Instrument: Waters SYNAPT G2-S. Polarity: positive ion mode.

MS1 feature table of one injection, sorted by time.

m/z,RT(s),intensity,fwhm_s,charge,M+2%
248.861,721,3.8e2,45,-,-
818.392,721,3.6e2,45,-,-
93.026,721,3.6e2,13,-,-
551.344,721,3.3e2,32,-,-
310.309,721,2.7e2,25,-,-
175.093,721,2.2e2,28,-,-
228.266,723,4.8e2,42,-,-
315.181,723,4.3e2,19,-,-
121.094,725,3.2e2,52,-,-
356.300,725,3.0e2,24,-,-
328.083,725,2.4e2,20,-,-
271.205,725,2.3e2,13,-,-
177.159,727,5.0e2,20,-,-
579.339,727,4.9e2,33,-,-
230.244,727,3.0e2,25,-,-
311.201,729,4.8e2,25,-,-
197.124,729,4.7e2,15,-,-
135.074,729,4.4e2,20,-,-
192.142,729,4.3e2,25,-,-
113.053,729,2.8e2,13,-,-
170.091,732,3.8e2,48,-,-
337.106,732,2.4e2,16,-,-
135.110,734,4.8e2,20,-,-
263.234,734,4.2e2,30,-,-
281.099,734,3.4e2,23,-,-
223.202,734,1.9e2,13,-,-
490.227,736,4.1e2,17,-,-
523.485,736,3.2e2,16,-,-
133.094,736,2.3e2,12,-,-
285.184,736,1.9e2,22,-,-
255.229,738,4.8e2,21,-,-
431.343,738,3.3e2,23,-,-
370.319,738,2.4e2,17,-,-
177.123,738,2.1e2,16,-,-
88.995,738,2.0e2,14,-,-
341.198,739,4.2e2,15,-,-
279.231,739,3.6e2,17,-,-
719.542,739,2.3e2,14,-,-
83.078,739,2.1e2,21,-,-
237.218,741,4.4e2,33,-,-
